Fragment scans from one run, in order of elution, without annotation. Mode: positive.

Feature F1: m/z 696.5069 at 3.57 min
114.1277 12
125.0602 6
128.1439 57
129.1498 5
143.0697 5
144.1382 4
410.3228 8
424.3416 4
598.4237 5
696.5054 100

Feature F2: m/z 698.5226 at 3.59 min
97.0659 3
114.1281 4
125.0590 2
128.1434 48
129.1485 4
143.0701 3
410.3260 6
598.4282 11
599.4331 4
698.5184 100

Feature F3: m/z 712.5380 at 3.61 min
114.1283 2
125.0600 5
128.1439 64
129.1476 4
143.0706 3
183.1011 2
282.2807 2
380.3559 2
424.3427 5
712.5330 100

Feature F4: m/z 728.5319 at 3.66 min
114.1297 2
125.0594 5
128.1438 53
143.0720 3
144.1367 2
424.3432 7
628.4365 16
629.4424 6
710.5304 2
728.5276 100

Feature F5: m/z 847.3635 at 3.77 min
83.0497 100
97.0649 82
101.0604 37
127.0382 23
227.0908 68
245.1019 83
259.1233 44
327.1444 39
341.1613 42
503.2122 26

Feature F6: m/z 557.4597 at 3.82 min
93.0658 23
109.1027 38
119.0868 31
120.0909 20
161.1358 31
235.1528 23
289.2095 22
351.1095 19
539.4656 38
557.4599 100

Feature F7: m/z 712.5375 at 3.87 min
125.0610 3
125.0960 2
128.1440 38
129.1527 2
424.3468 5
594.4313 3
596.4332 2
612.4472 11
694.5329 2
712.5349 100

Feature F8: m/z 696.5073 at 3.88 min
84.0824 2
107.0877 2
114.1312 6
128.1432 34
212.1994 3
425.3489 2
440.3367 4
498.3656 3
678.4908 2
696.5042 100

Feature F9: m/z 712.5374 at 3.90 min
97.0647 3
125.0610 3
128.1434 64
129.1492 5
143.0689 5
183.0997 5
424.3401 6
594.4398 5
612.4478 11
712.5352 100

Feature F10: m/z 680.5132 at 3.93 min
93.0694 1
125.0606 4
125.0959 3
128.1440 45
129.1483 5
143.0746 1
239.1672 2
424.3435 3
662.4974 2
680.5104 100

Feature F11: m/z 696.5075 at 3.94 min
94.0728 3
121.1047 4
128.1438 54
129.1492 4
144.1386 8
424.3449 3
425.3463 3
678.4896 5
679.5087 3
696.5065 100

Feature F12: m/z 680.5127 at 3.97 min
123.1152 2
125.0613 4
128.1444 61
129.1458 3
143.0713 5
147.1159 2
183.0993 2
282.2781 2
424.3387 4
680.5090 100

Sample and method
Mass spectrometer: Maxis II HD Bruker q-TOF
Run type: standard
Material: (E)-7-(4-methoxy-5-methyl-6-oxopyran-2-yl)-5-methyloct-6-enoic acid
Project: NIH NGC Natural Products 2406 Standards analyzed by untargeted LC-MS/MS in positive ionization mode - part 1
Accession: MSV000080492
